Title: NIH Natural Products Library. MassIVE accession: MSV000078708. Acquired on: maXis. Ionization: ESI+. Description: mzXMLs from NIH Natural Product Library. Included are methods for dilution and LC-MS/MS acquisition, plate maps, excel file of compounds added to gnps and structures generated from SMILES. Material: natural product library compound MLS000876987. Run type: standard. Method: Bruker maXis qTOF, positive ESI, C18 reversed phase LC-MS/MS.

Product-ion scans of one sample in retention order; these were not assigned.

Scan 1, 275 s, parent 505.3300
(435.151,100); (259.174,88); (269.184,78); (403.012,78); (284.239,77); (415.816,73); (255.145,70); (310.254,70); (411.989,70); (256.173,69)

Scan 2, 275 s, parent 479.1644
(263.166,100); (314.032,95); (417.271,76); (297.242,75); (250.278,73); (213.102,69); (468.410,58); (244.203,56); (244.159,55); (339.867,51)

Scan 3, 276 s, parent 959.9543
(463.353,100); (564.349,33); (903.419,33); (425.837,30); (496.012,30); (481.175,28); (117.961,26); (468.918,26); (594.175,26); (524.370,24)

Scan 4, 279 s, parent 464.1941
(228.229,100); (229.234,76); (227.227,69); (270.269,40); (241.250,38); (269.265,36); (230.239,33); (242.255,31); (200.215,30); (221.243,30)

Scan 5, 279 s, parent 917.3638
(481.504,100); (269.266,17); (482.507,16); (459.507,15); (460.510,5); (227.226,3); (270.270,1); (461.516,1); (478.491,1); (478.995,1)

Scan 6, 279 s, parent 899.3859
(459.508,100); (269.265,95); (463.512,72); (460.511,37); (227.226,19); (270.269,15); (464.516,13); (241.253,10); (461.517,9); (481.501,7)

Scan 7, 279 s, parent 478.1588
(267.266,100); (258.256,54); (267.768,47); (268.273,37); (249.238,34); (343.361,31); (249.748,28); (406.404,24); (227.223,20); (284.334,18)

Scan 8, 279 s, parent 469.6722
(267.265,100); (258.255,62); (383.883,35); (249.246,32); (384.378,30); (348.363,28); (348.862,27); (370.370,26); (267.768,26); (284.339,17)

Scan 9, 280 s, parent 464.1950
(229.155,100); (228.153,96); (227.147,70); (270.174,64); (269.177,38); (242.179,36); (271.185,35); (243.174,28); (448.324,19); (292.165,18)

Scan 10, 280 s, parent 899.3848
(459.351,100); (269.175,98); (463.351,43); (481.339,20); (460.354,20); (461.352,15); (227.150,15); (482.339,13); (464.357,13); (191.186,8)

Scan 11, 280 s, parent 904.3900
(463.353,100); (464.357,47); (459.351,43); (481.341,25); (227.149,22); (269.171,21); (460.375,18); (482.347,17); (270.169,14); (448.367,13)

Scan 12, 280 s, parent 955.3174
(497.319,100); (498.327,61); (481.340,46); (482.334,36); (515.338,27); (499.320,19); (811.227,19); (524.216,17); (424.519,16); (500.579,16)

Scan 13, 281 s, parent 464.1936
(228.077,100); (229.081,84); (227.074,75); (270.081,73); (281.121,70); (380.192,69); (270.100,65); (464.197,55); (178.781,50); (307.990,50)

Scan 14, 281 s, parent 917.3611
(481.173,100); (789.992,29); (482.174,21); (459.192,19); (269.084,17); (677.979,16); (239.976,10); (565.968,10); (401.489,9); (550.605,9)

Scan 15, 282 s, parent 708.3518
(481.176,100); (482.177,54); (135.004,14); (484.176,12); (343.005,11); (145.955,11); (295.958,10); (177.114,10); (478.656,10); (481.277,10)

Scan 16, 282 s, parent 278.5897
(258.083,100); (121.095,67); (252.069,67); (267.091,59); (231.963,56); (266.912,56); (171.926,54); (229.991,54); (124.965,53); (199.086,48)

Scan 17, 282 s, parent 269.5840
(267.086,100); (258.078,59); (227.072,56); (123.021,48); (230.066,36); (129.056,34); (261.046,34); (127.827,33); (226.971,32); (128.059,31)

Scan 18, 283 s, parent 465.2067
(463.187,100); (281.112,83); (134.097,62); (295.140,57); (271.042,53); (351.667,53); (314.863,52); (227.166,48); (241.119,47); (187.110,46)

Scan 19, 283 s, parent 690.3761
(463.198,100); (223.116,50); (450.214,47); (465.218,46); (457.422,45); (162.071,37); (436.436,37); (285.960,35); (311.121,34); (300.102,33)

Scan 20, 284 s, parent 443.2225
(284.141,100); (335.115,40); (174.092,34); (107.061,33); (285.148,33); (135.100,28); (284.173,28); (199.092,25); (354.880,25); (277.130,24)

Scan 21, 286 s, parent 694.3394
(250.176,100); (417.758,31); (467.155,30); (251.176,28); (340.180,27); (463.208,27); (499.189,27); (549.186,25); (351.092,24); (193.773,24)

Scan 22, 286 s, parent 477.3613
(250.178,100); (251.192,33); (171.097,18); (172.075,17); (298.889,17); (475.340,17); (404.814,16); (190.116,16); (181.072,15); (393.217,15)

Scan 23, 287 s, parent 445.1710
(107.064,100); (95.913,48); (377.102,45); (209.100,41); (277.966,41); (253.078,38); (160.951,37); (401.214,37); (146.085,36); (284.142,36)

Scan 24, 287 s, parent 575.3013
(348.122,100); (270.943,19); (347.046,19); (349.123,18); (253.151,18); (398.067,17); (456.987,15); (212.992,14); (299.085,14); (304.972,14)

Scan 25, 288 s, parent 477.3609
(250.179,100); (251.182,27); (221.016,22); (329.990,17); (364.011,17); (194.000,16); (248.044,16); (287.993,15); (308.045,15); (253.021,14)

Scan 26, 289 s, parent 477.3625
(250.179,100); (251.180,25); (385.039,21); (257.112,16); (317.149,16); (391.144,16); (459.313,15); (239.151,15); (140.175,14); (227.072,14)

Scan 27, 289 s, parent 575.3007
(348.124,100); (349.122,38); (328.989,36); (216.105,34); (249.724,34); (385.184,34); (311.348,34); (337.118,34); (462.214,34); (556.815,31)

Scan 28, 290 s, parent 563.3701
(563.377,100); (336.127,7); (481.198,4); (257.131,3); (436.997,3); (283.093,3); (536.711,3); (250.183,3); (541.220,3); (371.232,3)

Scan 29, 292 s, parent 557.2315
(557.226,100); (315.085,58); (294.904,57); (250.176,56); (144.073,49); (393.379,48); (456.404,45); (203.102,42); (136.975,41); (251.185,38)

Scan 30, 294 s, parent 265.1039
(222.083,100); (194.079,73); (262.163,46); (223.091,45); (250.067,42); (189.955,36); (219.147,36); (193.084,35); (116.970,33); (98.986,32)

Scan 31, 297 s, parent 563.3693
(561.360,100); (563.377,92); (517.584,40); (534.331,36); (284.149,34); (288.913,32); (323.980,32); (394.146,30); (314.168,27); (107.967,25)

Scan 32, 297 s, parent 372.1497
(174.094,100); (241.102,55); (284.143,50); (289.052,46); (248.151,44); (223.890,41); (166.955,40); (200.093,40); (155.945,39); (232.962,39)

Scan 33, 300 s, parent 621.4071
(394.153,100); (618.587,94); (246.132,85); (574.184,85); (582.786,85); (249.164,81); (251.176,79); (561.243,79); (250.173,77); (504.786,77)

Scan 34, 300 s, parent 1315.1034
(394.139,100); (956.794,23); (296.725,18); (394.185,18); (132.988,17); (255.809,16); (990.083,15); (395.118,14); (216.922,13); (949.660,13)

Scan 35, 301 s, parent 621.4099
(621.418,100); (128.957,13); (250.185,12); (616.906,12); (346.906,11); (216.923,10); (331.217,9); (429.186,9); (384.205,9); (454.396,9)

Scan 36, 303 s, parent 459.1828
(269.087,100); (241.089,86); (227.066,67); (223.860,60); (250.177,58); (193.014,56); (155.069,54); (158.960,52); (192.108,52); (271.088,51)

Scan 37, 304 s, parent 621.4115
(621.419,100); (383.798,2); (549.344,2); (590.146,2); (575.114,2); (445.280,2); (604.706,2); (405.010,2); (336.847,2); (319.040,2)

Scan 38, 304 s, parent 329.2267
(329.230,100); (230.244,83); (181.090,74); (284.152,74); (226.958,71); (215.088,65); (183.172,61); (187.036,61); (252.967,56); (137.080,39)

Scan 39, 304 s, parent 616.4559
(614.356,100); (608.220,96); (366.910,93); (440.248,87); (446.803,87); (260.904,85); (344.884,85); (292.891,84); (274.799,78); (446.690,76)

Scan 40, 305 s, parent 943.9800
(943.980,100); (751.100,57); (629.834,50); (642.993,46); (327.165,45); (572.087,44); (280.076,43); (495.155,43); (174.010,41); (345.190,40)

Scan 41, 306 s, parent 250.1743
(196.065,100); (150.055,50); (168.917,43); (179.972,32); (152.077,31); (246.973,27)

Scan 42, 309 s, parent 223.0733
(178.077,100); (165.075,64); (129.034,59); (121.031,51); (167.089,49); (102.899,46); (166.960,46); (152.068,43); (210.940,41); (135.868,39)

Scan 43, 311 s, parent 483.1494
(188.071,100); (130.073,86); (239.074,68); (262.895,48); (186.922,46); (103.055,44); (158.090,43); (144.078,41); (171.097,41); (317.135,41)

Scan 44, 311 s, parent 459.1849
(343.135,100); (438.150,59); (191.117,58); (173.063,47); (174.065,45); (350.126,31); (234.078,30); (191.081,29); (227.071,27); (327.129,27)

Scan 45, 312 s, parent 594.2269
(594.228,100); (267.108,80); (210.126,58); (221.084,55); (335.053,53); (277.150,52); (322.888,51); (132.083,48); (305.960,47); (130.026,43)

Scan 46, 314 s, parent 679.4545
(193.117,100); (356.978,100); (460.850,98); (321.163,92); (341.124,92); (408.165,90); (546.368,90); (622.250,84); (413.951,82); (415.074,80)

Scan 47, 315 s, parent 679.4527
(679.463,100); (324.883,8); (181.803,7); (359.084,7); (312.153,7); (508.212,7); (309.129,7); (487.743,7); (334.940,6); (284.146,6)

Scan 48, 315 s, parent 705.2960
(705.300,100); (337.159,57); (324.173,46); (497.816,45); (321.998,39); (398.138,39); (501.669,39); (288.879,36); (410.154,35); (548.076,34)

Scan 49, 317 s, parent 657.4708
(117.091,100); (159.143,63); (369.859,57); (480.783,53); (345.916,52); (490.798,52); (115.072,51); (458.797,51); (420.129,47); (324.912,45)

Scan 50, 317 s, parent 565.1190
(563.388,100); (436.974,56); (435.055,46); (284.927,38); (210.784,37); (378.130,37); (430.167,37); (455.044,36); (366.395,33); (156.948,32)

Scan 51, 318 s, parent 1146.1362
(943.990,100); (945.004,60); (645.706,37); (940.707,36); (226.158,33); (225.139,30); (441.300,30); (924.050,28); (963.169,28); (288.172,27)

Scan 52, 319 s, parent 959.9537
(537.406,100); (957.612,52); (336.154,47); (818.955,47); (919.095,47); (250.173,44); (547.154,43); (756.067,43); (371.188,41); (465.162,40)

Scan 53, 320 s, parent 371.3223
(268.265,100); (269.262,46); (319.037,32); (262.060,24); (236.973,23); (324.298,23); (150.894,19); (137.128,19); (139.074,18); (341.230,17)

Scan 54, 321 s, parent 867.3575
(453.168,100); (454.171,47); (455.169,16); (393.419,7); (413.158,7); (663.909,6); (521.203,6); (401.126,6); (456.176,6); (501.183,6)

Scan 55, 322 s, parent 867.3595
(453.168,100); (454.175,27); (455.168,15); (437.197,9); (579.256,4); (456.169,4); (392.373,4); (256.729,4); (489.151,4); (554.797,4)

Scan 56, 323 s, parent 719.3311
(437.193,100); (438.194,30); (390.118,13); (471.896,13); (250.045,12); (168.791,10); (579.236,10); (515.932,10); (592.726,10); (243.942,9)

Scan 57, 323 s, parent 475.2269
(475.231,100); (236.291,51); (152.006,49); (282.996,47); (193.025,44); (317.826,36); (375.932,34); (255.093,33); (367.185,33); (203.804,32)

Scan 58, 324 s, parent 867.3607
(453.173,100); (454.169,29); (437.202,18); (456.169,15); (251.053,12); (287.082,12); (233.956,11); (457.847,11); (361.956,11); (475.222,11)

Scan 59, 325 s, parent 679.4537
(677.436,100); (420.839,46); (437.206,46); (337.191,40); (348.876,40); (391.160,39); (489.155,39); (226.946,38); (564.898,37); (470.246,36)

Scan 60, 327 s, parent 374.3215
(255.232,100); (256.234,55); (128.030,48); (193.100,38); (115.982,37); (109.099,33); (98.097,32); (177.058,32); (242.924,30); (254.715,29)

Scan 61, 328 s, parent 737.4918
(175.030,100); (107.963,85); (601.974,85); (412.859,83); (472.866,75); (565.151,71); (646.902,71); (416.933,70); (585.148,70); (360.696,66)

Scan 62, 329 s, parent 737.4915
(549.373,100); (393.257,91); (564.128,90); (538.285,88); (203.106,85); (543.117,83); (697.693,81); (327.940,78); (304.115,76); (342.917,74)

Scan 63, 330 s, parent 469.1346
(254.129,100); (211.086,33); (255.132,22); (185.103,17); (143.008,17); (183.102,15); (283.139,15); (256.130,14); (282.118,14); (396.128,13)

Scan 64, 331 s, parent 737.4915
(737.502,100); (126.073,4); (244.138,4); (158.975,4); (735.744,4); (461.739,4); (566.157,4); (596.205,4); (361.040,4); (548.090,4)

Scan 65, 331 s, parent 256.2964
(135.115,100); (120.999,92); (107.086,86); (133.062,86); (188.162,86); (95.085,85); (162.122,85); (183.908,73); (228.162,27); (232.922,27)

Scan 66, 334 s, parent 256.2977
(256.300,100); (113.062,54); (110.976,52); (125.025,50); (128.921,48); (156.179,43); (196.997,43); (116.961,42); (134.944,40); (183.908,32)

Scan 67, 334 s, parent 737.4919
(735.507,100); (718.645,71); (511.138,66); (358.926,65); (272.929,64); (547.383,60); (594.230,52); (375.149,51); (685.232,51); (729.775,51)

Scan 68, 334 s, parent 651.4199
(242.918,100); (131.834,89); (399.108,89); (370.147,87); (452.832,85); (571.993,85); (572.807,85); (482.816,81); (358.880,77); (426.826,77)

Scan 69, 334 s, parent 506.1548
(142.960,100); (156.080,94); (191.119,94); (105.067,89); (199.171,85); (241.091,83); (183.984,81); (243.048,81); (321.088,81); (191.045,78)

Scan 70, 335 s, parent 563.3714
(563.377,100); (337.102,10); (555.581,10); (393.996,9); (311.127,9); (260.857,9); (371.231,9); (402.192,9); (220.942,9); (478.156,9)

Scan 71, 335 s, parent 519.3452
(519.350,100); (312.185,11); (349.230,10); (516.262,10); (179.101,9); (302.890,9); (456.881,9); (437.209,8); (369.037,8); (434.226,8)

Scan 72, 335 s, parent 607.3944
(183.089,100); (370.875,77); (174.917,75); (391.755,75); (437.193,75); (317.982,73); (388.771,73); (436.111,73); (203.009,66); (338.124,66)

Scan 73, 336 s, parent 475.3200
(475.325,100); (236.927,19); (404.962,14); (194.036,12); (443.230,12); (456.200,11); (203.054,11); (348.207,11); (388.143,11); (156.996,11)

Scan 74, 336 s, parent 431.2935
(431.298,100); (337.136,14); (242.093,11); (389.147,11); (329.130,11); (238.886,10); (267.182,9); (391.081,9); (428.299,9); (351.737,8)

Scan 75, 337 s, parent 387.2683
(387.270,100); (270.255,15); (293.047,10); (109.099,10); (136.919,9); (358.126,9); (256.200,8); (200.110,8); (160.063,7); (202.236,7)

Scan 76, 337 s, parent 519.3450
(519.347,100); (117.030,22); (312.135,21); (112.989,21); (107.963,18); (492.232,18); (341.823,17); (437.198,16); (420.847,15); (111.043,14)

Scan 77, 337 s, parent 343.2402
(313.191,100); (150.892,95); (121.104,88); (300.032,85); (216.925,81); (141.915,78); (176.894,73); (302.160,71); (340.801,56); (124.019,41)

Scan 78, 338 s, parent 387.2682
(387.273,100); (263.241,45); (169.078,41); (186.123,38); (269.245,35); (330.967,35); (265.892,32); (203.920,30); (97.100,28); (134.113,27)

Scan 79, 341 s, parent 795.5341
(795.543,100); (323.163,34); (203.057,22); (423.735,21); (520.018,19); (311.145,18); (442.041,17); (626.129,17); (536.181,17); (320.881,17)

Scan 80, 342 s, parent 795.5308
(203.071,100); (681.553,95); (274.816,93); (175.033,91); (714.250,89); (156.099,84); (363.984,84); (179.076,80); (439.200,80); (454.858,76)

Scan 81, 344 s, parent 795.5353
(795.542,100); (292.877,13); (278.690,12); (276.895,11); (608.412,11); (132.981,11); (370.947,11); (288.912,11); (537.401,10); (156.951,10)

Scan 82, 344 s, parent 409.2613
(120.990,100); (328.130,94); (162.949,88); (140.963,82); (353.123,82); (241.087,78); (358.006,78); (397.753,78); (407.184,78); (242.892,71)

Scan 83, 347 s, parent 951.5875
(437.196,100); (301.140,62); (700.208,47); (395.708,45); (650.694,42); (733.764,40); (158.015,39); (372.836,39); (619.013,38); (538.388,37)

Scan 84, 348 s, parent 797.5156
(797.522,100); (795.554,27); (320.888,18); (283.099,18); (410.327,18); (398.861,17); (498.176,17); (480.801,16); (240.911,16); (609.188,14)

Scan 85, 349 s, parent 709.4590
(565.140,100); (406.008,92); (371.173,82); (312.836,80); (661.478,72); (519.088,67); (394.209,66); (563.797,66); (685.356,66); (707.272,66)

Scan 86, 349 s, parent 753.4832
(750.485,100); (215.033,98); (327.947,96); (339.256,94); (374.917,94); (465.330,94); (278.889,89); (277.956,85); (537.758,85); (750.556,85)

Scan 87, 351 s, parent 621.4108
(621.417,100); (429.857,6); (357.129,6); (419.297,6); (561.054,5); (240.958,5); (573.135,5); (393.300,5); (448.800,5); (512.105,5)

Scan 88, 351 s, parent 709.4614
(107.969,100); (343.133,87); (428.111,87); (531.793,83); (594.132,78); (527.058,74); (622.434,74); (175.953,70); (302.873,70); (436.689,70)

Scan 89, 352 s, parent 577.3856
(577.392,100); (360.843,4); (429.173,4); (507.289,4); (573.512,4); (170.089,4); (205.039,3); (566.399,3); (240.911,3); (445.273,3)

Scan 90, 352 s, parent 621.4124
(621.418,100); (146.090,11); (398.480,9); (405.892,9); (554.736,8); (545.377,8); (577.341,7); (341.363,7); (443.063,7); (102.069,7)

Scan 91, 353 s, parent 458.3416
(312.040,100); (286.202,84); (230.144,55); (221.082,48); (342.264,41); (227.081,40); (287.210,37); (285.139,32); (192.009,27); (300.253,25)

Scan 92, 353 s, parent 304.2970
(212.237,100); (270.131,52); (263.072,41); (155.848,40); (169.808,25); (163.135,24); (225.157,21); (304.295,18); (159.073,14); (214.018,14)

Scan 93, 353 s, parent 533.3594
(420.227,100); (500.712,91); (482.509,78); (340.874,74); (526.077,72); (248.032,71); (223.000,69); (134.993,65); (367.414,63); (198.113,62)

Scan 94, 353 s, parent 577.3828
(574.333,100); (469.979,83); (371.718,79); (379.095,77); (535.246,77); (288.926,74); (369.167,72); (554.746,72); (480.417,66); (521.244,66)

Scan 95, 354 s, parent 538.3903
(538.396,100); (372.936,68); (155.068,66); (370.875,65); (399.884,63); (427.826,62); (369.202,58); (438.892,57); (480.252,57); (534.454,57)

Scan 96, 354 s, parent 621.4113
(542.333,100); (536.375,96); (621.410,96); (237.008,94); (304.753,88); (293.191,82); (357.156,72); (395.027,70); (521.290,68); (580.319,68)

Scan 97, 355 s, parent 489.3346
(436.065,100); (365.140,98); (276.273,89); (216.934,85); (223.054,84); (352.256,84); (419.192,84); (440.879,78); (123.119,75); (487.247,75)

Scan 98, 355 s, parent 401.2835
(401.288,100); (283.266,17); (164.970,9); (296.280,8); (305.007,8); (239.280,8); (266.792,8); (130.160,7); (192.937,7); (129.987,6)

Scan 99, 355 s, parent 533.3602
(533.365,100); (119.933,68); (339.813,58); (107.967,54); (215.141,54); (315.103,48); (428.810,43); (452.683,43); (140.852,42); (104.997,40)

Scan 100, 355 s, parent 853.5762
(853.586,100); (120.992,28); (347.921,23); (847.120,20); (503.168,20); (538.405,20); (832.579,20); (392.839,19); (339.219,18); (511.102,18)
